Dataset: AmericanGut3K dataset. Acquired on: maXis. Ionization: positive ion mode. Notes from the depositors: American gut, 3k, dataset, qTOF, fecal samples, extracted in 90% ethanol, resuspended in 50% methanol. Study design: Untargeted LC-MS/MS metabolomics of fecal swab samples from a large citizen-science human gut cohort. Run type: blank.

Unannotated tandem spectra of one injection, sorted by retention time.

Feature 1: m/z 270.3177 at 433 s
over 10%	270.3138
up to 10%	210.1881; 225.1266; 245.1077

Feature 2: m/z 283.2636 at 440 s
over 10%	283.2649
up to 10%	103.0939; 135.1205; 170.1553; 173.1210; 177.1612; 247.2424

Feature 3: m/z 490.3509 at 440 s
over 10%	89.0597; 133.0858; 283.2635; 284.2709; 488.2926
up to 10%	81.0700; 85.1022; 87.0445; 95.0876; 103.0386; 134.0886; 144.0779; 171.1362; 177.1109; 221.1432; 239.2365; 255.2289; 488.8029

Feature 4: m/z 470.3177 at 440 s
over 10%	283.2647; 284.2645
up to 10%	83.0875; 95.0844; 133.0884; 139.1479; 144.0696; 166.0901; 177.1142; 188.1048; 239.2391; 240.2553; 263.1973; 304.1530; 351.7104; 359.1937; 429.2678; 467.5342

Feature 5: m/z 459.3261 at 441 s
over 10%	89.0597; 133.0854; 177.1138; 283.2628; 284.2695; 457.3505
up to 10%	95.0873; 123.1183; 131.0729; 155.0991; 175.0980; 178.1147; 199.1300; 221.1348; 239.2385; 285.2716; 309.1922; 310.3062

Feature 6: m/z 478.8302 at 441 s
over 10%	133.0850; 283.2625; 284.2693
up to 10%	85.1015; 89.0594; 95.0842; 109.1003; 123.1150; 166.0914; 177.1128; 188.1039; 210.1131; 239.2361; 276.1571; 327.2865; 470.8194; 471.3244; 478.8274

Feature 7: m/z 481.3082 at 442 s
over 10%	283.2637; 284.2668; 481.3073
up to 10%	89.0588; 95.0859; 124.0812; 131.0707; 133.0849; 155.0960; 171.1391; 177.1131; 199.1261; 221.1365; 239.2368; 285.2769; 470.3098; 470.8208; 479.3395

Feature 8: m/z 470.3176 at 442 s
over 10%	283.2625; 284.2643
up to 10%	89.0587; 95.0866; 133.0855; 137.1303; 144.0741; 177.1137; 188.1007; 193.2325; 239.2374; 241.1412; 283.1721; 284.2006; 284.2306; 285.2742; 397.2578; 470.3163

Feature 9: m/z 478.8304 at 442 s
over 10%	89.0585; 133.0850; 283.2630; 284.2682
up to 10%	83.0853; 87.0440; 95.0838; 124.0820; 146.0962; 166.0907; 171.1401; 177.1133; 221.1512; 239.2423; 254.1438; 255.2318; 285.2713; 470.8148

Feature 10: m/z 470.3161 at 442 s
over 10%	283.2637; 284.2670
up to 10%	85.1006; 87.0450; 89.0611; 95.0866; 133.0832; 137.1339; 166.0890; 177.1135; 188.1082; 210.1169; 239.2359; 285.2730; 397.2492; 467.2785; 467.5495; 470.3155

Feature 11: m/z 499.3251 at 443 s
over 10%	283.2627; 499.3247
up to 10%	89.0585; 121.1025; 133.0855; 188.1066; 239.2332; 254.1420; 255.2307; 261.2543; 284.2649; 309.0362; 351.1936; 373.2126; 396.3745; 476.4107; 496.8184; 497.3477

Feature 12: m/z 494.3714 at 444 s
over 10%	89.0601; 255.2324; 256.2374; 283.2646; 494.3668
up to 10%	98.0712; 98.9804; 111.1124; 124.0904; 131.0901; 177.1127; 178.1119; 197.0222; 199.1665; 273.2212; 436.3028; 440.2552; 449.3411

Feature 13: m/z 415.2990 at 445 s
over 10%	119.0837; 133.0851; 177.1094; 283.2630; 284.2651
up to 10%	80.0560; 81.0685; 89.0583; 102.0707; 137.1356; 179.1775; 225.2073; 239.2329; 267.2131; 323.2561; 377.2268; 412.7896; 413.2929

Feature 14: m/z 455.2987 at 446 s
over 10%	283.2654; 455.2948
up to 10%	110.1033; 113.1294; 171.1409; 198.9522; 217.1932; 242.0220; 273.2406; 302.7275; 329.6976; 333.2721; 334.2102; 335.2994; 377.3441; 397.2944; 425.3036; 436.2617

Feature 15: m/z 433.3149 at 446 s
over 10%	98.9845; 255.2310; 256.2365
up to 10%	105.0704; 123.1183; 154.9875; 156.9986; 171.1413; 185.1279; 199.1726; 220.0940; 223.1188; 283.1393; 284.2640; 286.1041; 296.2754; 355.2868; 368.7374

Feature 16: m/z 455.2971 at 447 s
over 10%	149.1325; 453.2471; 455.2987
up to 10%	155.1461; 255.2314; 259.1393; 263.1263; 274.1733; 288.0673; 358.1812; 395.7375; 416.1812; 420.1495; 452.5229; 453.3209

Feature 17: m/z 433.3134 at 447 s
over 10%	98.9842; 111.0718; 199.1679; 255.2316; 256.2319; 283.2616
up to 10%	116.9913; 149.0197; 174.0736; 193.0391; 217.0063; 229.0687; 235.2347; 255.1198; 378.1200; 415.2633

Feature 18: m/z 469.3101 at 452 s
over 10%	466.5385; 467.5397; 469.3124
up to 10%	111.1040; 166.0890; 169.1160; 177.1119; 187.0459; 191.7933; 223.1682; 259.8734; 283.2664; 289.2868; 374.1592; 409.1802; 410.3274; 417.7441; 430.3804

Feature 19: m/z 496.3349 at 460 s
over 10%	85.1016; 89.0578; 133.0854; 283.2630; 284.2693; 477.3688; 494.4020; 496.3312
up to 10%	99.0821; 117.0900; 177.1102; 200.1257; 233.1679; 283.2263; 319.2944; 435.3168; 478.3972; 485.3419

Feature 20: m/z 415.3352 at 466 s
over 10%	133.0848; 297.2861; 309.2784; 310.2758
up to 10%	95.0845; 151.0917; 177.1620; 261.0859; 265.2551; 301.2090; 329.3071; 412.3764

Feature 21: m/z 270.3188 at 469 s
over 10%	270.3166
up to 10%	85.0829; 254.2569

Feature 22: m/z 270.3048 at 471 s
over 10%	123.1170; 134.0903; 137.1329; 189.0747; 233.2270

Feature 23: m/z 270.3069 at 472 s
over 10%	85.1013; 96.8866; 96.9525; 151.1505; 215.1732; 266.3088

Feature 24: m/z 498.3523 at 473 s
over 10%	89.0596; 133.0842; 177.1100; 311.2944; 312.2997; 495.3226
up to 10%	124.0782; 131.0714; 175.0986; 178.1153; 205.1776; 221.1384; 267.2716; 268.2703; 313.3051; 495.8162; 496.3272; 496.3973

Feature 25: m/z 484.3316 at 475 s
over 10%	188.1036; 311.2947; 312.3000
up to 10%	83.0852; 89.0593; 95.0857; 109.1055; 133.0870; 166.0888; 177.1134; 221.1374; 232.1261; 267.2704; 311.2327; 333.2002; 476.3184; 481.3557; 482.3373

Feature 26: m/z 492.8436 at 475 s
over 10%	89.0592; 133.0854; 311.2948; 312.2955
up to 10%	111.1154; 155.0989; 173.1511; 177.1090; 221.1405; 265.1651; 267.2642; 283.1600; 283.2637; 297.2784; 310.2489; 312.2612; 415.2496; 484.8322

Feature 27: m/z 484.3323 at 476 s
over 10%	311.2950; 312.2979
up to 10%	83.0875; 89.0604; 95.0864; 109.0987; 117.0912; 123.1184; 133.0839; 173.1558; 177.1141; 188.1043; 210.1187; 249.2607; 267.2665; 313.2987; 481.3446; 484.3372

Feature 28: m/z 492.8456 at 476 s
over 10%	89.0596; 133.0856; 311.2939; 312.2986
up to 10%	83.0872; 131.0726; 134.0917; 175.0963; 177.1063; 199.1225; 267.2696; 287.3261; 297.2799; 306.8683; 311.2138; 362.2012; 365.2680; 484.3201

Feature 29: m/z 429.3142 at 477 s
over 10%	89.0598; 133.0852; 171.1409; 177.1125; 265.1642; 311.2943; 312.3013
up to 10%	83.0876; 85.0995; 131.0709; 134.0943; 137.1306; 177.0871; 183.2079; 227.2029; 263.1395; 313.3006; 427.3041

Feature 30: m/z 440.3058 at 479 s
over 10%	89.0606; 97.0993; 123.1185; 131.0795; 188.0682; 198.1478; 267.2563; 311.2935; 438.5073
up to 10%	177.1009; 177.1200; 226.0441; 227.1981; 312.3064; 437.5255

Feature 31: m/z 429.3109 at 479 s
over 10%	89.0603; 123.1206; 133.0869; 177.1126; 311.2943
up to 10%	121.1045; 134.0783; 155.0909; 171.1389; 191.0977; 219.1239; 227.1978; 267.2530; 296.6835; 311.2517; 312.2983; 397.2372; 426.7788

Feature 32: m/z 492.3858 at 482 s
over 10%	311.2957; 312.2988
up to 10%	191.0903; 228.2056; 256.9145; 276.8644; 300.0000; 303.7218; 310.7669; 414.3253; 417.0284; 475.3676; 490.3626

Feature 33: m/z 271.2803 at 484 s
over 10%	85.1031; 161.1395

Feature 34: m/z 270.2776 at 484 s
over 10%	270.2815
up to 10%	153.0300; 267.7758; 268.2442

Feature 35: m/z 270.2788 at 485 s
over 10%	270.2808
up to 10%	83.0846; 84.0825; 85.0997; 253.2711

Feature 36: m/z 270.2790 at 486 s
over 10%	270.2808
up to 10%	83.0849; 95.0852; 97.1013; 109.1013; 153.1672; 216.0605; 252.2653; 264.8289

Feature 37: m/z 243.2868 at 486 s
over 10%	85.1022; 218.8651; 226.9207; 243.2898

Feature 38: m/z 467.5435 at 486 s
over 10%	79.0560; 151.0417; 171.1392; 187.1503; 223.0602; 227.0392; 255.2234; 283.2623; 289.2896; 291.2960; 340.7307; 419.7298; 450.8220; 465.3230; 465.4251; 465.8050

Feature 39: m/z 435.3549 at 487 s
over 10%	98.9833; 231.9964; 282.0898; 312.2983; 382.9655; 433.3044
up to 10%	85.0987; 171.1328; 212.9986; 283.2767; 284.2656; 306.9150; 343.1904; 417.2736; 433.3466; 435.3523

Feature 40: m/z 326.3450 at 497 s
over 10%	284.2894; 326.3474
up to 10%	116.1086; 123.0796; 181.0862; 186.1819; 282.3217; 285.2981; 324.3264

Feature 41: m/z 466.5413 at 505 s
over 10%	466.5347
up to 10%	133.0857; 153.0760; 215.0058; 225.0547; 227.8457; 243.0980; 255.2321; 267.1508; 329.3164; 347.2351; 405.3149; 435.7249; 446.0693; 447.4113; 456.7308; 463.2962; 464.3061

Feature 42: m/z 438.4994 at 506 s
over 10%	98.9847; 438.5026
up to 10%	93.0695; 141.1225; 268.1745; 269.1730; 282.2787; 309.2857; 317.3224; 346.3166; 386.3892; 432.1335; 436.2200; 436.3759; 436.4933

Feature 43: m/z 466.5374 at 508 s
over 10%	466.5336
up to 10%	81.0701; 83.0872; 95.0824; 103.0744; 117.0529; 214.2579; 227.2022; 279.0776; 298.0926; 314.2999; 347.3259; 350.1329; 407.1858; 417.3566; 421.3456; 464.2899; 464.4384

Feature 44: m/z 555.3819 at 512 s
over 10%	555.3872
up to 10%	86.0611; 89.0553; 117.0590; 117.0903; 133.0858; 175.1358; 227.1981; 233.1783; 234.1885; 278.1867; 311.2935; 535.4588; 537.4676; 552.3983; 552.4868; 553.3367; 553.4719

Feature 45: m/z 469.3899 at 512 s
over 10%	466.5343; 467.3401; 467.5347; 469.3867
up to 10%	97.1037; 99.0420; 174.1065; 184.1182; 234.7738; 249.0637; 280.2735; 297.2397; 332.2155; 394.3383; 449.4203; 464.2053; 466.3602; 467.2435

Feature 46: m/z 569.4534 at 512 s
over 10%	81.0309; 102.0775; 115.1131; 117.0926; 173.1535; 175.1311; 185.1329; 214.1531; 227.1957; 231.1989; 243.1714; 270.2206; 283.2614; 283.2875; 369.2541; 387.2944; 561.4069; 566.5701

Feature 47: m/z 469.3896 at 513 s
over 10%	466.5349; 467.3324; 467.5420; 469.3862
up to 10%	88.0667; 139.0877; 181.1260; 187.1507; 214.2524; 239.1568; 288.0718; 311.1777; 311.2991; 357.2266; 411.7905; 417.2470; 466.4106; 467.2518

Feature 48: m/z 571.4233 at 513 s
over 10%	81.0294; 87.0434; 115.1130; 116.1144; 117.0904; 118.0947; 173.1533; 175.1316; 185.1355; 214.1550; 227.2054; 231.1936; 272.1968; 371.2428; 487.3258; 543.3963; 569.4017; 571.4274

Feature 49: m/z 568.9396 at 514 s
over 10%	81.0313; 86.0601; 115.0806; 115.1116; 116.1151; 117.0909; 173.1532; 175.1332; 185.1359; 231.1974; 233.1756; 243.1731; 244.1701; 249.2062; 275.1095; 275.7043; 281.2996; 566.4123

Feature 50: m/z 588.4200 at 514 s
over 10%	89.0613; 115.1105; 117.0908; 173.1164; 175.1298; 199.1702; 227.1996; 228.2034; 229.1504; 255.2358; 310.3085; 311.2927; 405.3701; 558.0080; 585.4283; 586.2761; 586.4385; 588.4269

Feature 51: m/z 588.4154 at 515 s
over 10%	171.1404; 227.2022; 585.4349; 586.4095; 586.4313
up to 10%	95.0828; 131.0398; 183.1708; 199.1336; 228.2054; 309.2818; 323.2161; 346.3492; 371.2043; 406.4122; 465.3878; 558.0244; 578.3895

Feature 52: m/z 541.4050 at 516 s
over 10%	87.0417; 224.0729; 283.3014; 538.8798; 541.4114
up to 10%	89.0588; 97.1001; 161.1201; 175.1327; 203.1150; 227.1914; 275.1135; 275.1672; 282.2451; 284.2804; 299.0692; 311.2993; 458.8744

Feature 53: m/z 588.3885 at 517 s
over 10%	227.2005; 228.2079; 255.2283; 585.9122; 586.4097; 588.3851
up to 10%	87.0462; 117.0906; 133.0846; 137.1305; 149.1307; 183.1736; 233.1731; 309.2754; 339.3211; 345.3493; 585.4390; 586.0509

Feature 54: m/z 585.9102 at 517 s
over 10%	199.1677; 227.2014; 228.2041; 345.3492; 582.9080; 583.4252; 585.9027
up to 10%	81.0725; 87.0418; 111.1149; 117.0928; 133.0877; 153.1087; 183.1731; 309.2788; 465.3887; 526.4075; 567.0396

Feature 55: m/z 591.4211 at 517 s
over 10%	227.1990; 228.2075; 233.1725; 310.3090; 588.3887; 588.8878; 589.3936; 589.8953; 591.4234
up to 10%	86.0581; 115.1100; 117.0926; 218.1489; 255.2276; 311.2968; 339.3217; 356.2586; 589.3502

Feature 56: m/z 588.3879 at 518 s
over 10%	99.0800; 117.0911; 227.2017; 228.2090; 309.2825; 586.4135; 588.3851
up to 10%	109.0970; 173.1547; 175.1292; 200.1709; 233.1694; 255.2305; 283.2607; 363.3623; 512.0318; 558.0149; 585.4537

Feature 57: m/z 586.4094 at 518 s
over 10%	115.1090; 117.0920; 227.2014; 228.2005; 345.3522; 558.0304; 586.4177
up to 10%	81.0296; 123.1142; 144.1048; 173.1521; 182.1686; 191.7938; 221.1375; 255.2289; 291.2198; 582.9110; 584.4338

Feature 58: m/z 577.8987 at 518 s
over 10%	117.0900; 177.1161; 227.2002; 339.3264; 340.3312
up to 10%	80.0550; 81.0278; 87.0473; 111.0859; 115.1127; 118.0905; 175.1368; 215.1491; 228.2026; 233.1732; 575.3627; 575.4225; 576.3850

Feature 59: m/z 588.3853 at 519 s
over 10%	115.1102; 117.0889; 173.1587; 175.1349; 227.2004; 228.2065; 255.2338; 283.2629; 310.3107; 345.3471; 585.4211; 585.9056; 586.0450; 586.4072; 588.3864
up to 10%	116.1153; 230.8261; 405.3701

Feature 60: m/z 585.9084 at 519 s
over 10%	89.0579; 111.0835; 115.1118; 117.0875; 145.1192; 185.1413; 199.1365; 215.1532; 227.2009; 228.2041; 233.1621; 255.2308; 345.3516; 465.3929; 583.4694; 585.9147
up to 10%	172.1177; 367.7078

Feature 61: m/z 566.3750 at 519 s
over 10%	227.1994; 282.2773; 310.3109; 563.9009; 566.3787
up to 10%	89.0599; 90.0638; 91.0575; 99.1180; 166.1727; 175.1306; 228.2051; 281.2914; 283.2776; 311.3040; 324.2114; 539.3456; 563.3672

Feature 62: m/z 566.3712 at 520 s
over 10%	117.0872; 175.1282; 227.2009; 282.2803; 310.3094; 564.3779; 564.4048; 566.3737
up to 10%	109.1024; 131.0715; 146.1121; 183.1731; 186.1231; 211.1468; 228.1968; 284.2837; 311.2960; 563.8915

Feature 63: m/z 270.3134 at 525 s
over 10%	97.1016; 270.3139
up to 10%	85.1042; 169.0865; 223.1302; 230.1085; 234.2202

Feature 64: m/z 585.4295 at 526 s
over 10%	101.0957; 111.0823; 115.1130; 117.0921; 143.0668; 144.1008; 173.1528; 175.1258; 204.1560; 233.1794; 236.1669; 268.8596; 291.2185; 365.1513; 558.0198; 582.4447; 583.2834; 583.4095

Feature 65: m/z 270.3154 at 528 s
over 10%	270.3158
up to 10%	124.1183

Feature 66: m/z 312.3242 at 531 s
over 10%	240.7255; 270.2816; 310.3087; 312.3279
up to 10%	95.0838; 118.0926; 169.1803; 200.1965; 270.3183; 285.0406

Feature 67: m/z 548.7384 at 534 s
over 10%	87.0392; 89.0576; 115.0763; 117.0902; 118.0944; 131.0746; 157.1222; 175.1332; 204.1579; 231.1625; 233.1725; 234.1580; 291.2148; 349.2571; 408.3102
up to 10%	191.1354; 292.1994; 319.3275

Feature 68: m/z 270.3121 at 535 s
over 10%	85.1007; 95.0858; 111.1183; 213.1363; 233.1314; 251.1869

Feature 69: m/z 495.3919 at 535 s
over 10%	98.9838; 116.9938; 169.1999; 267.1777; 435.3597
up to 10%	87.0454; 117.0921; 145.1035; 226.1742; 227.1980; 269.3020; 415.3923; 433.2776; 457.3399; 492.5456; 493.2267; 493.3285; 493.5186

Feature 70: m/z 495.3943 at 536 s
over 10%	98.9845; 116.9951; 435.3602; 436.3579; 457.3398
up to 10%	113.1335; 199.1108; 203.1295; 227.1986; 240.2296; 255.2264; 267.1693; 268.1765; 276.0136; 306.8524; 453.2365; 492.5660; 493.5475

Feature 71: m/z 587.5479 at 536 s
over 10%	124.0888; 175.1332; 213.1994; 264.2697; 303.1936; 369.3000; 558.0178; 568.8813; 584.4153; 585.4789; 587.5519
up to 10%	117.0549; 145.0920; 158.1111; 247.2006; 255.2323; 466.3997; 527.3918

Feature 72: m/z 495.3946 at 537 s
over 10%	87.0440; 98.9843; 267.1709; 341.3387; 435.3624
up to 10%	99.0797; 101.0950; 117.0021; 220.0315; 237.1951; 242.2827; 277.2921; 349.2500; 382.8598; 436.3578; 454.7782; 457.3436; 493.5410

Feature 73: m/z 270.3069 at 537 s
over 10%	83.0866; 85.1025; 129.0652; 197.1142

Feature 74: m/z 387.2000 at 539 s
over 10%	81.0692; 83.0878; 225.0393; 341.1913; 371.2230; 385.3404; 387.1949
up to 10%	217.0954; 283.2570; 325.0403; 355.3429; 385.2657
